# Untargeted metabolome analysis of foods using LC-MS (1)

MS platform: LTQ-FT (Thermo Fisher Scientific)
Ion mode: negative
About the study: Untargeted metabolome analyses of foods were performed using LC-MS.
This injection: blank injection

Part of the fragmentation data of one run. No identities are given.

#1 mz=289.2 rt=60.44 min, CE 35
strong (>30%): 271.1
weak (<5%): 217.6 243.9 245.2 262.3 273.3

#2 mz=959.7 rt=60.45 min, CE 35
strong (>30%): 839.6 904.0 910.9 940.5 942.0
medium (5-30%): 896.9 897.8 929.9 932.3

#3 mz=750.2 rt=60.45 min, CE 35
strong (>30%): 419.5 669.7 703.8 707.7
medium (5-30%): 545.1 617.5 643.0 696.1 709.9 732.7

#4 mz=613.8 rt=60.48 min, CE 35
strong (>30%): 517.1 549.1 567.0 569.3 576.3 594.9 596.2
medium (5-30%): 399.2 444.0 552.1

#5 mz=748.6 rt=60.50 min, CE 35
strong (>30%): 285.2 503.5 591.9 684.5 701.9 730.8
medium (5-30%): 454.3 495.2 708.8 710.2

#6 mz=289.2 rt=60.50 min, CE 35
strong (>30%): 271.2
weak (<5%): 135.0 203.9 227.3 243.1 243.8 244.9 246.9 262.0 273.2

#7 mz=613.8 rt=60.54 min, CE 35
strong (>30%): 436.9 499.7 508.3 516.3 569.5 577.4 591.3 593.1 595.0 597.0

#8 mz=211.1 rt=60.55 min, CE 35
strong (>30%): 167.1
medium (5-30%): 193.1
weak (<5%): 182.9 195.3

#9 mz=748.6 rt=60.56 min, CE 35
strong (>30%): 710.2 729.9
medium (5-30%): 536.3 653.3 664.0 674.3 679.8 700.9 703.0 739.4

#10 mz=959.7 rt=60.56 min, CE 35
strong (>30%): 753.8 870.0 901.5 909.9 951.9
medium (5-30%): 274.2 729.4 763.6 863.1 915.8

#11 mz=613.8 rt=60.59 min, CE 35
strong (>30%): 567.1 567.9 590.4 594.9 595.9
medium (5-30%): 446.2 450.1 523.2 537.8 555.9

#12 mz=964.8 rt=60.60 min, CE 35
strong (>30%): 621.9 786.9 906.6 927.4 946.3 952.0
medium (5-30%): 343.8 902.3 918.0 936.7

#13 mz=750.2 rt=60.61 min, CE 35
strong (>30%): 682.2 713.5 731.9
medium (5-30%): 455.8 472.7 579.6 665.9 703.7 706.7 732.7

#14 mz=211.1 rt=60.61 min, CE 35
strong (>30%): 167.1
medium (5-30%): 193.1
weak (<5%): 169.0 183.1

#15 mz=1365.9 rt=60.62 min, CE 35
strong (>30%): 1164.3 1206.1

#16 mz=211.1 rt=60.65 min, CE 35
strong (>30%): 167.0
medium (5-30%): 183.0 193.1

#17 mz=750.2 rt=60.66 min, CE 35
strong (>30%): 326.1 454.2 611.4 703.5 707.2 731.8 732.5 733.2 735.0 741.5

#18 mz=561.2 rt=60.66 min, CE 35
strong (>30%): 299.2 477.1 515.0 542.4 543.4
medium (5-30%): 471.0 475.3 482.3 498.1 552.4

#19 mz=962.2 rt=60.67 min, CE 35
strong (>30%): 485.9 647.1 876.0 879.8 942.8 962.4
medium (5-30%): 858.1 899.2 917.2 920.4

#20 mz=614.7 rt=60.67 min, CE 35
strong (>30%): 481.9 485.0 542.3 564.0 568.5 569.1 593.8 596.1 597.1
medium (5-30%): 519.4

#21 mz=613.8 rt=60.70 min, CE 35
strong (>30%): 361.4 462.0 467.2 480.2 517.2 558.6 566.9 595.2 596.2 604.0

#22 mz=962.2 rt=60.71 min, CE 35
strong (>30%): 943.2 944.0
medium (5-30%): 916.3 944.7

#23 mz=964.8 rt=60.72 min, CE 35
strong (>30%): 734.6 837.6 954.8
medium (5-30%): 443.9 786.9 938.2 946.4

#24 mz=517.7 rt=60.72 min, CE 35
strong (>30%): 384.3 387.0 454.2 459.5 471.2 472.2 481.2 482.0 499.3 500.1

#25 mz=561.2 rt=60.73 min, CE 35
strong (>30%): 542.9
medium (5-30%): 413.0 433.9 464.6 465.2 515.0 516.7 538.7 541.9
weak (<5%): 489.5

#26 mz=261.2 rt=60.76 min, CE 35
strong (>30%): 243.1
weak (<5%): 214.9 217.0 245.3

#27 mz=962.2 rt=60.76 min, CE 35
strong (>30%): 784.8 877.0 897.7 900.2 910.2 919.6 940.0
medium (5-30%): 874.0 894.0 926.0

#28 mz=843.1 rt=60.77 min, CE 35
strong (>30%): 626.4 681.1 775.9 799.1 812.9 825.0 826.6 835.1
medium (5-30%): 519.6 684.5

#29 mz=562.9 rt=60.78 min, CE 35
strong (>30%): 351.4 495.2 503.4 517.0 527.4 544.6 545.2 554.8
medium (5-30%): 321.6 472.3

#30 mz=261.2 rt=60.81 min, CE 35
strong (>30%): 243.1
weak (<5%): 217.1 245.2

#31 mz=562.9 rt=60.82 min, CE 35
strong (>30%): 433.3 467.5 495.4 500.7 517.4 527.6 532.6 544.6 545.4 554.6

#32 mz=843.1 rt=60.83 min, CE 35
strong (>30%): 570.9 746.8 764.3 815.7 824.2
medium (5-30%): 701.6 780.4 796.7 807.3 835.3

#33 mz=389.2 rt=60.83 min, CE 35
strong (>30%): 343.0 353.2 371.2
medium (5-30%): 292.0 292.9 315.3 325.2 344.2 345.1 352.1

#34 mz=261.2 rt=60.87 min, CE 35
strong (>30%): 243.1
weak (<5%): 214.9 245.3

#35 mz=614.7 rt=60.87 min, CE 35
strong (>30%): 568.2 570.5 575.7 582.5 595.1 596.6 597.2
medium (5-30%): 478.1 552.6 569.1

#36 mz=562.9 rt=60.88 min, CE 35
strong (>30%): 423.2 467.0 478.2 500.5 504.9 508.9 515.8 517.0 539.6 544.6

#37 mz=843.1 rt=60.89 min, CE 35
strong (>30%): 564.1 755.0 768.3 793.5 796.9 813.4 824.6 825.4
medium (5-30%): 408.3 823.6

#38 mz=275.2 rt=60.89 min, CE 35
strong (>30%): 257.2
weak (<5%): 229.1 230.9 259.3

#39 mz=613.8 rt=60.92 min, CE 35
strong (>30%): 468.0 483.7 567.1 569.0 595.1 596.1
medium (5-30%): 568.1 570.0 577.5 613.7

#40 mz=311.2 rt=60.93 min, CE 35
strong (>30%): 183.0 267.1 293.1
medium (5-30%): 170.0 184.0 197.1 226.2 249.3 275.4 294.2

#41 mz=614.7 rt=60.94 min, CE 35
strong (>30%): 400.9 512.6 533.0 534.4 544.9 546.0 568.5 597.2 599.4 606.5

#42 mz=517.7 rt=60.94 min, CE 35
strong (>30%): 471.3 499.4 500.2
medium (5-30%): 260.9 360.6 448.9 453.5 461.2 472.4 494.2

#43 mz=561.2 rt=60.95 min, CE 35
strong (>30%): 482.7 515.3 543.1 560.8
medium (5-30%): 387.4 445.7 493.1 516.0 517.5 541.7

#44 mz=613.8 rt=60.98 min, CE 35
strong (>30%): 373.1 442.0 555.2 568.6 595.0 595.8
medium (5-30%): 541.2 567.3 577.1 596.8

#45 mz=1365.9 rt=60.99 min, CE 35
strong (>30%): 885.5 1205.8 1306.3
medium (5-30%): 1206.6

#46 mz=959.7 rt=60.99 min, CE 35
strong (>30%): 674.6 859.5 890.9 913.0 919.4 950.1
medium (5-30%): 895.0

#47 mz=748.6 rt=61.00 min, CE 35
strong (>30%): 591.8 615.2 652.1 700.9 702.0 712.5 730.0
medium (5-30%): 483.2 610.8 704.1

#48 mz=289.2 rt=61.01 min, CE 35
strong (>30%): 271.2
weak (<5%): 175.0 227.3 243.2 245.2 253.0 272.1 273.5

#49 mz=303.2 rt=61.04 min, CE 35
strong (>30%): 285.2
weak (<5%): 146.9 183.0 189.0 230.7 257.1 259.2 267.0 287.2

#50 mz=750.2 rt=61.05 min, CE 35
strong (>30%): 704.1 714.3 731.8
medium (5-30%): 601.2 646.9 674.9 686.4 693.8 709.0 735.1

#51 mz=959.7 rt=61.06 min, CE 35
strong (>30%): 823.5 841.3 847.8 866.9 913.2 923.8 930.5 937.1 942.7

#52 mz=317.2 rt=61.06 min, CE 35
strong (>30%): 299.2
medium (5-30%): 281.3
weak (<5%): 254.9 271.1 272.9 283.3

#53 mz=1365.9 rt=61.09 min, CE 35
strong (>30%): 1299.8 1338.1 1349.1

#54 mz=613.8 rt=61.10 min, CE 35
strong (>30%): 388.1 445.2 528.9 548.2 551.1 556.0 570.0 585.2 595.3 605.2

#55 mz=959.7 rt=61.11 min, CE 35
strong (>30%): 647.1 895.1 922.9 936.7 940.9
medium (5-30%): 565.3 601.4 807.2 937.4 942.0

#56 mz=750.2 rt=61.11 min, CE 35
strong (>30%): 418.5 732.0 734.3
medium (5-30%): 438.2 632.1 644.7 653.5 664.7 676.9 686.8

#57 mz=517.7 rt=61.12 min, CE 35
strong (>30%): 359.1 471.0 473.7 481.2 482.2 489.5 499.3 499.9 508.1 509.0

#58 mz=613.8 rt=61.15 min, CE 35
strong (>30%): 273.1 409.2 485.6 567.2 569.0 578.0 581.6 584.9 594.6 595.8

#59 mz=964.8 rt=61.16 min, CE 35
strong (>30%): 775.6 938.8 948.0
medium (5-30%): 826.8 848.8 916.9 945.7 947.1

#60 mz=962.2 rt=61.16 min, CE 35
strong (>30%): 915.9 943.9
medium (5-30%): 845.9 918.0 960.7
